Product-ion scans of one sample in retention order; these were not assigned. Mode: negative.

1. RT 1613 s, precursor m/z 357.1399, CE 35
small peaks [≤ 5 %] at m/z 197.1298,152.9517,225.0877,195.0508,313.1406,176.9352,160.9819.
mid-size peaks [5–25 %] at m/z 285.2308.
big peaks [> 25 %] at m/z 311.2241.

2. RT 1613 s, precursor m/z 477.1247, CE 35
mid-size peaks [5–25 %] at m/z 175.1048,433.1958,301.0783,417.2471,319.0247,431.0000,156.9439,138.9831,160.9636.
big peaks [> 25 %] at m/z 459.1533,337.0909,429.2166,277.0638,441.2121.

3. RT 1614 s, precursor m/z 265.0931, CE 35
small peaks [≤ 5 %] at m/z 246.0674,174.8963.
mid-size peaks [5–25 %] at m/z 160.9195,85.0514,145.0516,131.0603,124.9646.
big peaks [> 25 %] at m/z 102.9168,178.9561,89.0409,118.8687,101.0133,143.0106,113.0149.

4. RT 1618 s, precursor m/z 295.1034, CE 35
mid-size peaks [5–25 %] at m/z 250.1551,90.0852.
big peaks [> 25 %] at m/z 119.0086,100.8855,113.0201,113.9676,88.9053,179.8866,133.1508,102.0134,130.8821,119.9364,144.0364,143.0425.

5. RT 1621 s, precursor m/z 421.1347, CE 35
small peaks [≤ 5 %] at m/z 387.3322,142.9185.
mid-size peaks [5–25 %] at m/z 383.2598,179.0024,334.1446,376.9290,161.0413,345.3904,258.8937,213.0579,357.2717,333.1360,403.2319.
big peaks [> 25 %] at m/z 375.0729.

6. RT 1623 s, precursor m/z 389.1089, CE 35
mid-size peaks [5–25 %] at m/z 149.0629,260.0329,178.8884,343.2021,313.3197,344.2672,168.1457.
big peaks [> 25 %] at m/z 227.1222,118.9608,112.9915,209.0480,143.0056,371.1199,345.0526.

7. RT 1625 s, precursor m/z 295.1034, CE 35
small peaks [≤ 5 %] at m/z 94.9452.
mid-size peaks [5–25 %] at m/z 161.0027,87.0341,124.9586,148.8705.
big peaks [> 25 %] at m/z 118.9968,113.0249,101.0310,143.0515,249.1402,88.9539,130.9524,133.0242,178.9109.

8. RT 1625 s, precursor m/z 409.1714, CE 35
mid-size peaks [5–25 %] at m/z 178.9678.
big peaks [> 25 %] at m/z 363.1482.

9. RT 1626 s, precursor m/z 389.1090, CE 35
mid-size peaks [5–25 %] at m/z 165.1391,178.9257,343.1426,115.0520,259.0825,124.8768.
big peaks [> 25 %] at m/z 227.0301,118.8910,113.0708,371.2097,208.9997,142.9633,345.0210,148.9546.

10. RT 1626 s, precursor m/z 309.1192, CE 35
mid-size peaks [5–25 %] at m/z 245.2825,143.0345,249.0138,243.1116.
big peaks [> 25 %] at m/z 263.0471,147.0686,217.1370,129.0396,145.9899,118.9568,178.9393,100.9929,113.0100,160.9723.

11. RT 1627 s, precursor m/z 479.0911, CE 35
mid-size peaks [5–25 %] at m/z 357.2049,284.1455,197.0836,350.0541,395.2417,323.1256,325.2065,417.2150,351.2729.
big peaks [> 25 %] at m/z 435.0394,413.2679,369.1442,401.1143,461.0238.

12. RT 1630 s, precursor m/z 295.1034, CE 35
small peaks [≤ 5 %] at m/z 181.0104.
mid-size peaks [5–25 %] at m/z 133.0055,148.9030,124.8919,94.9709.
big peaks [> 25 %] at m/z 118.9617,100.8778,113.0439,143.0044,89.0044,249.1687,179.0555,160.9789,130.9661.

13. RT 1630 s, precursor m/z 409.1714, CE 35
small peaks [≤ 5 %] at m/z 179.0724,161.0193.
big peaks [> 25 %] at m/z 363.1165.

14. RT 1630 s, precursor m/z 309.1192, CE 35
mid-size peaks [5–25 %] at m/z 145.9705,101.0407,161.0677,291.1857,245.1718,113.0250,143.0307,243.1772.
big peaks [> 25 %] at m/z 263.1443,147.0588,217.1997,179.0788,118.9394,128.8610.

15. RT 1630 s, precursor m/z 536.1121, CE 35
mid-size peaks [5–25 %] at m/z 407.1747,484.2525,254.0788,383.3018,323.2706,435.2197,458.2100,461.0750.
big peaks [> 25 %] at m/z 470.2177,518.1835,502.1697,373.1955,452.1265,341.2455.

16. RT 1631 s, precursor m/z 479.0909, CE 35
mid-size peaks [5–25 %] at m/z 357.1494,460.9801,284.1016,197.0192,350.1587,417.1402,230.9812,395.0172,351.1868,323.2203.
big peaks [> 25 %] at m/z 435.2205,413.1855,369.2462,401.2120.

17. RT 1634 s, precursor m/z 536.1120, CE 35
mid-size peaks [5–25 %] at m/z 254.0697,323.1268,383.2957,435.2358,426.1782,458.2393.
big peaks [> 25 %] at m/z 470.2811,518.2180,502.1752,452.2582,373.1759,341.1270,407.1301,484.2452.

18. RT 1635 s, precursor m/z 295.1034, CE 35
small peaks [≤ 5 %] at m/z 94.9519.
mid-size peaks [5–25 %] at m/z 179.0204,249.0826,132.9864,160.9457,181.1552,125.0149,149.0287.
big peaks [> 25 %] at m/z 119.0161,112.8997,101.0013,88.9177,143.0611,130.9302.

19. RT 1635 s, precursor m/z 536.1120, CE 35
mid-size peaks [5–25 %] at m/z 484.1557,254.0526,383.1893.
big peaks [> 25 %] at m/z 470.2320,518.1018,471.2614,519.1132,502.2285,503.2748,407.1232,373.2242,452.1082,341.2072,453.2469.

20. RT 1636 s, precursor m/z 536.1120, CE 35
mid-size peaks [5–25 %] at m/z 408.1460,341.2227,485.2049,452.2190,342.2157,374.1569,504.1689,472.2524.
big peaks [> 25 %] at m/z 519.0894,471.2490,503.2206,520.1340,470.1385,453.2538.

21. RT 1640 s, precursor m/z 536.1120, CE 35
mid-size peaks [5–25 %] at m/z 484.1664,254.0248,383.2441,323.1635,435.3043,461.1417,458.1302.
big peaks [> 25 %] at m/z 470.2769,518.0800,502.2485,452.2648,373.1960,407.1013,341.1468.

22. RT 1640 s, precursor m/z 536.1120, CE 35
mid-size peaks [5–25 %] at m/z 484.1444,471.2104,519.1959,254.1247,383.2551,503.1688,323.2156.
big peaks [> 25 %] at m/z 470.2142,518.1224,502.1335,452.1761,407.0827,341.1748,373.2013.

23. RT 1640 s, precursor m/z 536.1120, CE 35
mid-size peaks [5–25 %] at m/z 408.1088,485.1690,374.1360,472.2672,504.1629,373.1246,341.1778,342.0959.
big peaks [> 25 %] at m/z 519.0921,471.2427,520.2084,503.2433,470.1927,453.2305.

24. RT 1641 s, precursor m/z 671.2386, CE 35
small peaks [≤ 5 %] at m/z 506.7761,551.2051,627.2183,374.9349,340.8505,635.7160,398.2082,585.4537,556.6078,609.3849,356.4355.
mid-size peaks [5–25 %] at m/z 653.1041,624.8172.
big peaks [> 25 %] at m/z 295.1566.

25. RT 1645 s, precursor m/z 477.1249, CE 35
mid-size peaks [5–25 %] at m/z 217.1036,319.1805,417.1444,174.9328,287.1880,156.9888,301.0436,429.1492,259.0800,201.0568,283.2031.
big peaks [> 25 %] at m/z 337.2234,277.1002,459.1288.

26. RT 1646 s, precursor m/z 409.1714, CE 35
small peaks [≤ 5 %] at m/z 179.9714,366.1133,338.0211,161.8618.
mid-size peaks [5–25 %] at m/z 363.3128,179.0459.
big peaks [> 25 %] at m/z 364.2139.

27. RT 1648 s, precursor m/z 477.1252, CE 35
mid-size peaks [5–25 %] at m/z 217.1209,319.1437,174.9519,417.1121,301.1531,157.0179,287.1320,415.1864,138.9932,161.0513.
big peaks [> 25 %] at m/z 337.1913,459.2074,277.1520,429.1306.

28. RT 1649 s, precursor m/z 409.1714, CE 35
small peaks [≤ 5 %] at m/z 366.1584,178.8816,143.0559,392.3137.
mid-size peaks [5–25 %] at m/z 363.3400,179.9113.
big peaks [> 25 %] at m/z 364.2525.

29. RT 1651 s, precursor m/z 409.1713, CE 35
mid-size peaks [5–25 %] at m/z 179.0468.
big peaks [> 25 %] at m/z 363.1917.

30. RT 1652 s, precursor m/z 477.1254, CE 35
mid-size peaks [5–25 %] at m/z 441.1757,293.1715,174.9587,417.1803,301.0441,156.9614,431.1523,445.1696.
big peaks [> 25 %] at m/z 459.1087,429.1336,337.0954,319.1354,277.0734,217.1201.

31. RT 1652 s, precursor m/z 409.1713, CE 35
small peaks [≤ 5 %] at m/z 179.9978,392.2187,366.2260,348.3134,248.1691,328.1989,318.0751.
mid-size peaks [5–25 %] at m/z 363.1784,179.1147.
big peaks [> 25 %] at m/z 364.1534.

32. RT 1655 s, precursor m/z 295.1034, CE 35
mid-size peaks [5–25 %] at m/z 133.0287,161.0163,87.0177,181.1354,124.9225,94.9946,249.1753.
big peaks [> 25 %] at m/z 118.9496,112.9853,101.0106,88.9760,142.9365,178.9253,131.0846.

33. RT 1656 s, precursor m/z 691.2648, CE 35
small peaks [≤ 5 %] at m/z 600.7810,361.2502,515.2162,307.1269,681.3539,326.7208,672.7466,521.5500,375.2607,394.9337,274.2131.
big peaks [> 25 %] at m/z 295.1522.

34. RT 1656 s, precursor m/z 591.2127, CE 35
small peaks [≤ 5 %] at m/z 545.2133,573.3174,507.2453,281.0121,411.1720,576.4794.
big peaks [> 25 %] at m/z 295.1284.

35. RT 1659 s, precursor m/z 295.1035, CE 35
mid-size peaks [5–25 %] at m/z 133.0103,160.9319,124.9438,181.1104,87.0091,115.0314,148.8935.
big peaks [> 25 %] at m/z 118.8628,113.0233,100.9565,142.9597,89.0195,130.9596,179.0401.

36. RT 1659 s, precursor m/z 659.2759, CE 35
small peaks [≤ 5 %] at m/z 575.0885,477.4388,569.2242,356.3115,625.4825,622.3615,341.3089,479.1337,615.1606,306.1443,613.1785.
mid-size peaks [5–25 %] at m/z 641.1573,394.9860.
big peaks [> 25 %] at m/z 295.1592.

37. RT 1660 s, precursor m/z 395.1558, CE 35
mid-size peaks [5–25 %] at m/z 174.9370,160.8898,335.2293,112.9932,149.0472,264.1392,156.9321,294.0913,353.1539,293.3081.
big peaks [> 25 %] at m/z 379.0956,221.0342,337.1588,351.0860.

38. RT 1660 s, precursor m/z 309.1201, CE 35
mid-size peaks [5–25 %] at m/z 243.0710,179.0299,291.1214,237.2551,100.9017,118.9267,113.0402,160.9976,224.9906.
big peaks [> 25 %] at m/z 217.1853,145.9543,245.1911,147.0521,263.1094.

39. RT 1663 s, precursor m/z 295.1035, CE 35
small peaks [≤ 5 %] at m/z 251.1170.
mid-size peaks [5–25 %] at m/z 131.0494,133.0330,178.9377,160.9273,148.8712,249.1020,181.0505,86.9936.
big peaks [> 25 %] at m/z 118.9701,113.0143,100.9345,143.0323,89.0377.

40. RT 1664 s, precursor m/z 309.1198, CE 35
mid-size peaks [5–25 %] at m/z 100.9937,129.0526,161.0674,143.0892.
big peaks [> 25 %] at m/z 217.2286,146.0717,245.2463,263.1254,147.1198,237.0869,178.9028,118.9602,113.0114,243.2365.

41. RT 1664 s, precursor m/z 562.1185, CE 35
small peaks [≤ 5 %] at m/z 543.2731,211.0484.
mid-size peaks [5–25 %] at m/z 432.2504,433.2434,390.2171,408.1439,207.0531,378.1133.
big peaks [> 25 %] at m/z 519.2359,451.2100,450.2012,336.0530,225.0942,322.9968.

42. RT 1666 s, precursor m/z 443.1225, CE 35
small peaks [≤ 5 %] at m/z 157.0260,407.2851,175.0711,397.2741,383.1422,249.0663,363.1623,233.0669,347.1551,427.1649.
mid-size peaks [5–25 %] at m/z 251.0480.
big peaks [> 25 %] at m/z 425.2441.

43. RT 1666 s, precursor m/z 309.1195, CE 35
mid-size peaks [5–25 %] at m/z 100.9693,143.0122,225.0668,161.0179,291.1524.
big peaks [> 25 %] at m/z 217.2126,146.0183,245.1092,147.0425,179.0487,237.0155,263.0283,243.1921,118.9931.

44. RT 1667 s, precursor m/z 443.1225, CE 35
small peaks [≤ 5 %] at m/z 357.2416,251.1341,408.1916,174.9461,384.1780,157.0121,364.2272,348.1400,250.1225,176.0619.
mid-size peaks [5–25 %] at m/z 252.0731.
big peaks [> 25 %] at m/z 426.1363.

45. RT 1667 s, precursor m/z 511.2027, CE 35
mid-size peaks [5–25 %] at m/z 475.4068,431.3118,174.9328,156.9705,393.1641,161.0713,216.9313,480.9112,467.2192,341.2429.
big peaks [> 25 %] at m/z 465.0952,335.2708,493.3307,451.1295.

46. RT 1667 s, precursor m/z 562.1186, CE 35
small peaks [≤ 5 %] at m/z 378.1352,207.0272.
mid-size peaks [5–25 %] at m/z 390.0972,432.1339,433.1297,407.8754,322.0984,337.1261.
big peaks [> 25 %] at m/z 451.1148,519.2150,450.1099,336.1189,323.0424,224.9834.

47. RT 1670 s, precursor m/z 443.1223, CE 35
small peaks [≤ 5 %] at m/z 156.9734,407.0663,175.0450,363.1320,383.2597,249.1290,347.1587.
mid-size peaks [5–25 %] at m/z 251.1917.
big peaks [> 25 %] at m/z 425.1910.

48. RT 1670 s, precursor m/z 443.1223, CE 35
small peaks [≤ 5 %] at m/z 408.1946,157.1191,175.0204,364.2103,384.0985,250.0932,233.0379,234.1266.
mid-size peaks [5–25 %] at m/z 425.3863,357.2388,252.1805,251.0553.
big peaks [> 25 %] at m/z 426.1092.

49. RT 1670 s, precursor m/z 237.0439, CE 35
small peaks [≤ 5 %] at m/z 219.1118,175.0340,205.0210,193.0029.
mid-size peaks [5–25 %] at m/z 221.0077.
big peaks [> 25 %] at m/z 136.9197.

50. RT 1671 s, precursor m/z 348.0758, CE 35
small peaks [≤ 5 %] at m/z 215.7724,330.1926,329.3671.
mid-size peaks [5–25 %] at m/z 112.9775,118.9870,302.1448,143.0482,301.1123,160.9285,184.9192,213.0764.
big peaks [> 25 %] at m/z 167.9149,124.0443,179.0241.

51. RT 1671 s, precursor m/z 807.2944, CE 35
mid-size peaks [5–25 %] at m/z 376.0240,611.0898,675.3563,557.5788,788.9221,445.4066,497.1885.
big peaks [> 25 %] at m/z 765.1403,747.2698,479.1133,363.0484,585.1685,745.2967,467.8699.

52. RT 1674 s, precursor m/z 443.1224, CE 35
small peaks [≤ 5 %] at m/z 156.9284,174.8910,408.2628,364.2462,250.0605,384.2085,407.1484,428.1903,175.9857.
mid-size peaks [5–25 %] at m/z 357.2127,251.1306,252.1356.
big peaks [> 25 %] at m/z 426.1916,425.1568.

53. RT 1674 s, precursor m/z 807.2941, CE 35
mid-size peaks [5–25 %] at m/z 792.2360,788.9588,761.9553,786.7252,443.3330,383.4474,747.3594,509.3604,645.1006,287.1997,305.3391,484.9913,591.3486.
big peaks [> 25 %] at m/z 765.2693.

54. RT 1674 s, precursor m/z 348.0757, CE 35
small peaks [≤ 5 %] at m/z 113.0119,329.1812,215.2214,302.1006,330.1230,213.1658,287.1113.
mid-size peaks [5–25 %] at m/z 160.9020,301.1398,143.0321,119.0226.
big peaks [> 25 %] at m/z 167.8749,123.9877,179.0275.

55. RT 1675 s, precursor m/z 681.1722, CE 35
mid-size peaks [5–25 %] at m/z 605.2509,526.2847,306.2249,566.2792,579.5068.
big peaks [> 25 %] at m/z 443.0685,663.1113,662.2540,636.3145,447.0612,637.2444,659.9532,645.9234,476.2012.

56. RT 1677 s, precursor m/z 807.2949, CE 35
mid-size peaks [5–25 %] at m/z 673.2706,775.4996,363.1290,449.1797,305.0558,511.1706,479.0558,529.1676,527.4201,383.1426,645.2809,322.6547.
big peaks [> 25 %] at m/z 765.3600,789.0444.

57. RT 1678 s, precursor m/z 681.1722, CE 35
mid-size peaks [5–25 %] at m/z 637.2234,566.1390,440.0898,516.4113,662.2497,475.2194,562.4003,621.0179,284.2177,498.1323.
big peaks [> 25 %] at m/z 443.0146,663.2225,581.1790,651.3346.

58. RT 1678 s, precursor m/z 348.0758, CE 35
small peaks [≤ 5 %] at m/z 304.0276,148.8637,330.1146,101.0000,303.1962.
mid-size peaks [5–25 %] at m/z 160.9760,302.1723,143.0509,112.9815,301.0885,119.0182.
big peaks [> 25 %] at m/z 167.8663,124.0201,178.8964.

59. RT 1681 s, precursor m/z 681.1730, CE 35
mid-size peaks [5–25 %] at m/z 627.8912,591.0967.
big peaks [> 25 %] at m/z 443.2261,663.1967,637.3036,662.0908,285.0922,664.4063,416.0079,284.2148,644.5039,332.3932,507.2372,444.4702.

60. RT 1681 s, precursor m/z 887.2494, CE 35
mid-size peaks [5–25 %] at m/z 805.3175,866.0181,627.6123,843.4595,338.2022,854.9460,825.2886,839.6545,626.2603,777.1502,482.1525,496.9587.
big peaks [> 25 %] at m/z 443.1230,868.9652.

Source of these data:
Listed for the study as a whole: Petroselinum crispum, blank sample
Mass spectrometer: LTQ-FT (Thermo Fisher Scientific)
Sample: tissue: shoot; treatment: greenhouse grown; organism: Petroselinum crispum; cultivar: Paramount
Dataset: LC-MS analysis of parsley
